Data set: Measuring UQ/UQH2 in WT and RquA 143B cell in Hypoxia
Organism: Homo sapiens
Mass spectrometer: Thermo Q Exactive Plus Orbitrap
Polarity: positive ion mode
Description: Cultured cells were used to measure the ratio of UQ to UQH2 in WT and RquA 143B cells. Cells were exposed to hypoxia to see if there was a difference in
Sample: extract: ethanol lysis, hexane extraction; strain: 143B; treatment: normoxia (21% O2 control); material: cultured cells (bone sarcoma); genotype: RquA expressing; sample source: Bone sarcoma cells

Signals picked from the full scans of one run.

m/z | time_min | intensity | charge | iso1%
874.657 | 4.46 | 8.5e4 | - | -
946.715 | 4.47 | 1.3e5 | - | -
827.673 | 4.47 | 1.2e5 | - | -
678.510 | 4.47 | 9.1e4 | - | -
674.641 | 4.47 | 7.1e4 | - | -
639.384 | 4.47 | 6.0e4 | - | -
682.562 | 4.47 | 5.4e4 | - | -
656.632 | 4.47 | 9.1e4 | - | -
831.668 | 4.47 | 8.3e4 | - | -
870.671 | 4.47 | 7.8e4 | - | -
960.744 | 4.47 | 5.8e4 | - | -
603.437 | 4.47 | 4.4e4 | - | -
730.579 | 4.47 | 9.7e4 | - | -
856.724 | 4.47 | 8.3e4 | - | -
697.562 | 4.47 | 5.4e4 | - | -
652.659 | 4.47 | 1.5e5 | - | -
606.555 | 4.47 | 1.1e5 | - | -
890.671 | 4.47 | 9.2e4 | - | -
877.707 | 4.47 | 6.2e4 | - | -
629.547 | 4.47 | 4.8e4 | - | -
841.645 | 4.47 | 1.6e5 | - | -
901.621 | 4.47 | 7.9e4 | - | -
657.512 | 4.47 | 7.5e4 | - | -
675.654 | 4.47 | 3.6e4 | - | -
653.654 | 4.47 | 3.6e4 | - | -
634.519 | 4.48 | 3.1e4 | - | -
879.719 | 4.48 | 9.1e4 | - | -
894.688 | 4.48 | 9.0e4 | - | -
608.582 | 4.48 | 7.1e4 | - | -
919.711 | 4.48 | 6.3e4 | - | -
688.510 | 4.48 | 3.7e4 | - | -
666.532 | 4.48 | 3.6e4 | - | -
918.693 | 4.48 | 9.1e4 | - | -
731.563 | 4.48 | 5.4e4 | - | -
660.658 | 4.48 | 4.2e4 | - | -
702.519 | 4.48 | 9.9e4 | - | -
682.566 | 4.48 | 5.3e4 | - | -
694.669 | 4.48 | 4.2e4 | - | -
832.336 | 4.48 | 1.5e5 | - | -
602.614 | 4.48 | 9.1e4 | - | -
